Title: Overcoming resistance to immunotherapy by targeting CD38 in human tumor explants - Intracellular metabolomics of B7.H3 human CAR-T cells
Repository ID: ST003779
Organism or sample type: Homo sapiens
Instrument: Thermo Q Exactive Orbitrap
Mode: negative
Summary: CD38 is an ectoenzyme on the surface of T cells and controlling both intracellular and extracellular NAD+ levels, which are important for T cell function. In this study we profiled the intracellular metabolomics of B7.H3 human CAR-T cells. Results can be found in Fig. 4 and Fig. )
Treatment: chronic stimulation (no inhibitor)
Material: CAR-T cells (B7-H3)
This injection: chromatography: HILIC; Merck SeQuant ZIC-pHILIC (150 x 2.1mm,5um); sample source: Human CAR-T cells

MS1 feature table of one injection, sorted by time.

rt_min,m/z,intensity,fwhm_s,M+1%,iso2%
1.17,199.062,2.0e5,5,-,-
1.17,211.073,2.0e5,7,-,-
1.17,239.104,2.0e5,6,-,-
1.17,164.046,2.0e5,5,-,-
1.17,174.078,1.9e5,5,-,-
1.17,193.073,1.8e5,6,-,-
1.17,217.073,1.8e5,5,-,-
1.17,237.089,1.8e5,5,-,-
1.17,176.082,1.8e5,6,-,-
1.17,251.104,1.8e5,6,-,-
1.17,242.104,1.8e5,7,-,-
1.17,218.104,1.8e5,7,-,-
1.17,226.073,1.8e5,5,-,-
1.17,191.057,1.7e5,5,-,-
1.17,224.094,1.7e5,5,-,-
1.17,182.047,1.7e5,11,-,-
1.17,169.052,1.7e5,5,-,-
1.17,223.073,1.6e5,6,-,-
1.17,165.078,1.6e5,6,-,-
1.17,139.051,1.6e5,5,-,-
1.17,134.072,1.6e5,5,-,-
1.17,240.088,1.6e5,6,-,-
1.17,188.057,1.6e5,5,-,-
1.17,232.083,1.5e5,8,-,-
1.17,215.093,1.5e5,7,-,-
1.17,257.115,1.5e5,7,-,-
1.17,266.115,1.5e5,7,-,-
1.17,282.110,1.5e5,11,-,-
1.17,246.099,1.5e5,7,-,-
1.17,188.093,1.4e5,5,-,-
1.17,227.105,1.4e5,6,-,-
1.17,229.084,1.4e5,7,-,-
1.17,267.099,1.4e5,6,-,-
1.17,213.078,1.4e5,5,-,-
1.17,151.062,1.4e5,8,-,-
1.56,865.505,1.6e5,10,-,-
1.58,887.565,9.5e5,10,45,21
1.58,883.536,8.9e5,10,53,-
1.58,773.536,6.2e5,12,-,-
1.58,861.552,5.4e5,10,53,25
1.58,772.530,4.2e5,14,-,-
1.58,465.303,3.1e5,9,28,-
1.58,911.567,2.8e5,8,48,-
1.58,745.504,2.7e5,12,-,-
1.58,771.520,2.3e5,9,-,-
1.58,786.531,2.2e5,14,64,-
1.58,812.546,2.2e5,14,45,-
1.58,909.551,2.2e5,10,60,-
1.58,859.536,2.2e5,12,62,-
1.58,819.519,1.9e5,8,-,-
1.58,857.521,1.8e5,13,65,-
1.58,814.562,1.6e5,14,55,-
1.58,797.536,1.5e5,9,52,-
1.58,867.519,1.4e5,7,-,-
1.60,722.514,1.4e6,16,43,18
1.60,748.531,1.3e6,16,52,-
1.60,774.545,5.2e5,14,60,-
1.60,766.542,4.4e5,16,-,-
1.60,764.526,4.3e5,13,42,-
1.60,742.540,3.8e5,21,-,-
1.60,489.276,3.8e5,9,-,-
1.60,810.531,2.6e5,12,56,-
1.60,834.529,2.6e5,12,80,-
1.60,720.498,2.4e5,15,44,-
1.60,788.549,2.1e5,10,61,80
1.60,836.546,1.9e5,12,75,-
1.60,878.593,1.5e5,17,56,-
1.60,895.591,1.5e5,19,-,-
1.60,833.519,1.5e5,8,-,-
1.60,768.555,1.5e5,19,-,-
1.62,132.056,1.1e6,5,-,-
1.62,145.052,9.7e5,6,-,-
1.62,746.513,9.0e5,12,65,-
1.62,163.062,8.1e5,5,-,-
1.62,121.052,8.0e5,5,-,-
1.62,148.051,7.3e5,5,-,-
1.62,171.067,6.8e5,5,-,-
1.62,750.547,6.1e5,19,43,-
1.62,133.052,6.0e5,6,-,-
1.62,157.052,5.8e5,6,-,-
1.62,159.067,5.4e5,5,-,-
1.62,175.062,5.0e5,5,-,-
1.62,844.573,4.6e5,19,51,-
1.62,118.041,3.8e5,5,-,-
1.62,186.078,3.8e5,6,-,-
1.62,202.073,3.7e5,7,-,-
1.62,150.067,3.6e5,5,-,-
1.62,189.078,3.6e5,5,-,-
1.62,162.067,3.4e5,9,-,-
1.62,108.020,3.4e5,5,-,-
1.62,93.009,3.4e5,24,-,-
1.62,134.894,3.1e5,17,-,-
1.62,214.073,3.0e5,6,-,-
1.62,161.046,3.0e5,9,-,-
1.62,198.078,2.9e5,22,-,-
1.62,216.088,2.8e5,6,-,-
1.62,173.083,2.7e5,6,-,-
1.62,776.559,2.6e5,10,38,-
1.62,149.046,2.5e5,5,-,-
1.62,201.077,2.3e5,5,-,-
1.62,166.062,2.2e5,14,-,-
1.62,196.062,2.2e5,6,-,-
1.62,212.093,2.2e5,6,-,-
1.62,184.062,2.0e5,5,-,-
1.62,144.056,1.9e5,8,-,-
1.62,164.046,1.9e5,7,-,-
1.62,225.089,1.9e5,6,-,-
1.62,199.062,1.9e5,9,-,-
1.62,896.603,1.8e5,17,42,-
1.62,136.015,1.8e5,22,-,-
1.62,150.030,1.8e5,8,-,-
1.62,697.293,1.7e5,10,55,-
1.62,311.294,1.7e5,17,-,-
1.62,191.057,1.7e5,7,-,-
1.62,161.010,1.6e5,14,-,-
1.62,135.031,1.6e5,12,-,-
1.62,125.035,1.5e5,6,-,-
1.62,166.040,1.5e5,10,-,-
1.62,200.057,1.4e5,13,-,-
1.62,123.020,1.4e5,13,-,-
1.64,820.572,1.1e6,23,55,16
1.64,868.573,7.9e5,17,49,-
1.64,818.557,7.0e5,19,51,-
1.64,792.541,6.1e5,13,43,19
1.64,842.558,5.3e5,17,47,-
1.64,854.594,4.9e5,17,43,30
1.64,826.562,4.7e5,14,51,-
1.64,828.577,4.6e5,17,44,-
1.64,852.579,4.5e5,14,47,-
1.64,485.280,3.8e5,13,38,-
1.64,778.563,3.4e5,17,53,-
1.64,473.281,3.0e5,9,33,-
1.64,892.573,2.0e5,14,48,-
1.64,353.214,1.7e5,8,-,-
1.64,726.545,1.5e5,10,-,-
1.66,846.589,1.3e6,20,50,23
1.66,165.040,1.2e6,13,-,-
1.66,870.588,5.5e5,19,50,-
1.66,866.558,2.8e5,10,65,-
1.66,894.587,2.5e5,17,-,-
1.66,767.545,2.2e5,17,-,-
1.66,850.564,2.0e5,9,-,-
1.66,807.596,1.6e5,22,-,-
1.68,671.143,9.7e5,13,31,-
1.68,353.200,5.8e5,14,-,-
1.68,764.565,2.9e5,13,-,-
1.68,403.306,2.6e5,13,-,-
1.68,269.248,2.5e5,14,-,-
1.68,804.578,2.3e5,21,49,-
1.68,830.591,2.0e5,19,38,-
1.68,700.530,1.9e5,21,-,-
1.68,273.126,1.8e5,16,-,-
1.68,94.983,1.6e5,78,-,-
1.70,232.924,1.3e6,7,-,-
1.70,309.173,8.4e5,13,19,-
1.70,154.947,8.4e5,5,-,-
1.70,313.077,6.8e5,15,22,12
1.70,323.189,4.3e5,10,22,-
1.70,397.226,4.0e5,15,29,-
1.70,367.215,3.1e5,13,-,-
1.70,336.326,2.5e5,10,-,-
1.70,441.252,2.5e5,16,-,-
1.70,743.543,2.1e5,20,-,-
1.70,921.319,1.9e5,12,-,-
1.70,411.241,1.8e5,13,-,-
1.70,806.557,1.5e5,18,-,-
1.72,435.957,1.4e6,10,9,12
1.72,281.134,2.3e5,12,-,-
1.72,806.593,2.3e5,31,-,-
1.72,907.304,2.1e5,7,45,-
1.72,686.422,1.8e5,12,-,-
1.74,279.163,1.4e6,10,15,-
1.74,309.152,1.3e6,13,20,30
1.74,763.563,5.4e5,22,-,-
1.74,325.147,5.1e5,12,19,-
1.74,183.011,4.5e5,13,-,-
1.74,277.144,4.4e5,15,16,-
1.74,315.136,3.0e5,8,-,-
1.74,672.405,2.5e5,12,47,-
1.74,303.232,2.3e5,16,-,-
1.74,486.135,2.1e5,16,-,-
1.74,299.258,1.6e5,15,-,-
1.76,413.196,1.3e6,15,24,-
1.76,323.168,6.2e5,13,26,18
1.76,385.178,3.3e5,13,31,-
1.76,339.163,2.5e5,12,-,-
1.76,369.980,2.3e5,9,-,-
1.76,279.232,2.1e5,17,-,-
1.76,447.133,2.0e5,10,-,-
1.76,133.065,1.9e5,12,-,-
1.76,381.134,1.7e5,10,-,-
1.76,761.547,1.7e5,16,-,-
1.76,395.150,1.6e5,14,-,-
1.76,355.167,1.5e5,15,-,-
1.77,205.159,2.4e5,21,-,-
1.77,297.046,2.2e5,16,-,-
1.79,295.137,1.1e6,10,18,-
1.79,471.117,7.3e5,15,27,-
1.79,485.133,7.3e5,17,-,-
1.79,327.163,5.8e5,10,-,-
1.79,280.951,5.2e5,8,-,-
1.79,341.179,4.0e5,12,-,-
1.79,239.139,3.7e5,48,-,-
1.79,313.148,3.6e5,10,21,-
1.79,249.152,3.3e5,9,-,-
1.79,311.132,3.2e5,10,-,-
1.79,269.085,3.1e5,8,-,-
1.79,281.121,2.7e5,10,-,-
1.79,337.053,2.2e5,9,-,-
1.79,253.217,2.2e5,21,-,-
1.79,283.101,2.2e5,10,-,-
1.79,281.142,1.6e5,10,-,-
1.79,337.145,1.5e5,12,-,-
1.81,223.028,1.1e6,13,-,-
1.81,227.201,7.5e5,19,-,-
1.81,279.123,6.0e5,15,-,-
1.81,116.928,5.9e5,54,-,-
1.81,269.211,5.3e5,17,24,-
1.81,225.071,3.7e5,7,-,-
1.81,297.243,3.5e5,20,-,-
1.81,240.058,3.3e5,10,-,-
1.81,269.121,3.0e5,12,-,-
1.81,241.216,2.0e5,21,-,-
1.81,224.027,1.9e5,15,-,-
1.81,265.156,1.6e5,12,-,-
1.81,269.130,1.6e5,12,-,-
1.83,216.123,1.5e6,13,12,-
1.83,257.175,5.5e5,12,19,-
1.83,255.069,4.0e5,8,-,-
1.83,248.079,3.2e5,12,25,-
1.83,267.105,3.2e5,7,-,-
1.83,271.227,2.4e5,16,-,-
1.83,307.137,2.2e5,12,-,-
1.83,293.121,2.0e5,10,-,-
1.83,341.142,1.7e5,8,-,-
1.85,199.170,6.5e5,13,16,-
1.85,499.148,2.2e5,22,-,-
1.89,241.054,4.8e5,12,18,-
1.89,232.924,4.4e5,5,-,-
1.89,185.154,4.3e5,10,-,-
1.89,222.040,4.1e5,10,-,-
1.91,261.058,2.0e5,7,-,-
1.91,253.144,1.5e5,16,-,-
1.93,367.064,6.5e5,10,24,-
1.93,433.030,2.3e5,8,-,-
1.93,385.075,1.9e5,8,-,-
1.93,360.119,1.8e5,9,-,-
1.95,498.288,9.6e5,13,31,-
1.95,329.125,6.5e5,14,-,-
1.95,299.114,6.4e5,12,18,-
1.95,281.059,4.1e5,13,-,-
1.95,209.094,3.9e5,7,-,-
1.95,483.169,3.0e5,10,29,-
1.95,285.098,1.5e5,15,-,-
1.97,149.009,1.1e6,7,-,-
1.97,166.040,9.9e5,7,-,-
1.97,401.110,3.0e5,12,-,-
1.97,320.895,2.2e5,23,-,-
1.97,645.268,1.7e5,8,-,-
1.97,221.081,1.5e5,14,-,-
1.99,227.038,7.9e5,7,12,-
1.99,223.181,2.0e5,13,-,-
1.99,429.079,1.6e5,9,-,-
1.99,365.139,1.5e5,12,-,-
1.99,155.107,1.4e5,17,-,-
2.01,507.055,1.3e6,10,29,13
2.01,417.073,7.2e5,8,17,-
2.01,355.073,5.3e5,8,17,-
2.01,201.113,4.7e5,9,-,-
2.01,117.034,4.6e5,9,-,-
2.01,177.092,3.4e5,9,-,-
2.01,74.007,2.4e5,7,-,-
2.01,158.061,1.9e5,7,-,-
2.01,193.048,1.9e5,9,-,-
2.01,248.989,1.5e5,6,-,-
2.01,330.129,1.4e5,10,-,-
2.03,243.088,1.4e6,13,13,-
2.03,171.059,2.4e5,8,-,-
2.03,230.996,1.6e5,7,-,-
2.03,173.118,1.5e5,14,-,-
2.05,403.019,3.5e5,8,-,-
2.05,332.124,1.6e5,9,-,-
2.06,341.280,4.4e5,12,26,-
2.06,177.066,3.6e5,13,-,-
2.08,307.112,1.2e6,9,17,-
2.08,448.306,7.3e5,10,26,-
2.08,225.007,3.5e5,8,-,-
2.08,141.092,3.1e5,10,-,-
2.08,185.118,1.8e5,19,-,-
2.10,317.041,4.3e5,9,-,-
2.10,351.033,1.9e5,8,-,-
2.10,94.977,1.7e5,14,-,-
2.12,213.022,1.0e6,6,-,-
2.12,219.077,3.9e5,12,-,-
2.12,290.078,2.1e5,12,-,-
2.12,514.283,1.6e5,6,-,-
2.14,285.062,3.1e5,5,-,-
2.14,189.066,2.6e5,14,-,-
2.14,180.030,1.9e5,6,-,-
2.14,271.119,1.7e5,13,-,-
2.14,289.046,1.6e5,5,-,-
2.14,107.050,1.4e5,13,-,-
2.16,301.130,1.2e6,7,19,-
2.16,171.102,7.9e5,10,-,-
2.16,301.120,7.4e5,7,-,-
2.16,403.126,7.0e5,7,-,-
2.16,247.119,4.7e5,8,-,-
2.16,228.160,3.2e5,3,-,-
2.16,398.229,2.3e5,5,-,-
2.16,170.028,2.2e5,10,-,-
2.16,159.084,2.0e5,6,-,-
2.18,477.117,1.1e6,9,-,-
2.18,421.092,6.4e5,3,-,-
2.18,246.088,6.0e5,8,-,-
2.18,277.082,5.7e5,7,-,-
2.18,320.088,5.3e5,8,-,-
2.18,258.119,4.6e5,6,-,-
2.18,267.062,4.6e5,8,-,-
2.18,526.164,4.4e5,5,-,-
2.18,164.059,3.7e5,6,-,-
2.18,331.141,3.7e5,9,-,-
2.18,247.072,3.5e5,8,-,-
2.18,263.067,3.1e5,7,-,-
2.18,261.098,3.1e5,6,-,-
2.18,111.045,2.8e5,8,-,-
2.18,127.076,2.7e5,7,-,-
2.18,258.088,1.8e5,10,-,-
2.18,209.009,1.5e5,13,-,-
2.18,221.056,1.4e5,15,-,-
2.20,210.078,1.5e6,5,-,-
2.20,161.046,1.4e6,3,-,-
2.20,124.051,1.4e6,5,-,-
2.20,160.062,1.4e6,6,-,-
2.20,191.093,1.4e6,3,-,-
2.20,212.094,1.4e6,3,-,-
2.20,174.067,1.3e6,5,-,-
2.20,255.099,1.3e6,3,-,-
2.20,178.062,1.3e6,5,-,-
2.20,91.030,1.3e6,5,-,-
2.20,237.088,1.3e6,6,-,-
2.20,82.041,1.2e6,5,-,-
2.20,158.047,1.2e6,3,-,-
2.20,190.073,1.2e6,5,-,-
2.20,173.046,1.2e6,5,-,-
2.20,166.062,1.2e6,3,-,-
2.20,83.025,1.2e6,5,-,-
2.20,138.067,1.2e6,5,-,-
2.20,241.084,1.1e6,5,-,-
2.20,183.067,1.1e6,6,-,-
2.20,204.088,1.1e6,6,-,-
2.20,174.078,1.0e6,5,-,-
2.20,205.073,1.0e6,5,-,-
2.20,146.036,1.0e6,5,-,-
2.20,213.089,1.0e6,3,-,-
2.20,176.082,9.9e5,3,-,-
2.20,158.072,9.9e5,3,-,-
2.20,196.062,9.9e5,5,-,-
2.20,230.104,9.8e5,6,-,-
2.20,133.040,9.4e5,6,-,-
2.20,203.093,9.4e5,5,-,-
2.20,161.083,9.2e5,6,-,-
2.20,242.104,9.0e5,3,-,-
2.20,164.083,9.0e5,6,-,-
2.20,243.099,8.8e5,6,-,-
2.20,134.072,8.8e5,3,-,-
2.20,211.073,8.7e5,5,-,-
2.20,239.104,8.5e5,5,-,-
2.20,199.073,8.4e5,5,-,-
2.20,116.025,8.1e5,5,-,-
2.20,151.062,8.1e5,6,-,-
2.20,164.046,8.1e5,5,-,-
2.20,200.057,8.0e5,5,-,-
2.20,214.109,7.7e5,5,-,-
2.20,217.073,7.6e5,5,-,-
2.20,350.117,7.6e5,5,-,-
2.20,232.083,7.6e5,6,-,-
2.20,215.093,7.5e5,5,-,-
2.20,117.020,7.5e5,6,-,-
2.20,223.073,7.4e5,5,-,-
2.20,156.056,7.4e5,5,-,-
2.20,224.094,7.3e5,6,-,-
2.20,226.073,7.2e5,5,-,-
2.20,188.057,7.1e5,5,-,-
2.20,152.046,7.1e5,6,-,-
2.20,169.052,7.1e5,5,-,-
2.20,155.036,7.0e5,5,-,-
2.20,252.099,6.7e5,5,-,-
2.20,229.084,6.7e5,6,-,-
2.20,191.057,6.7e5,5,-,-
2.20,199.062,6.7e5,5,-,-
2.20,95.025,6.7e5,6,-,-
2.20,108.056,6.7e5,5,-,-
2.20,251.104,6.5e5,9,-,-
2.20,188.082,6.4e5,5,-,-
2.20,81.046,6.4e5,6,-,-
2.20,92.025,6.4e5,5,-,-
2.20,110.036,6.3e5,5,-,-
2.20,219.088,6.3e5,3,-,-
2.20,218.093,6.1e5,7,-,-
2.20,244.083,5.9e5,6,-,-
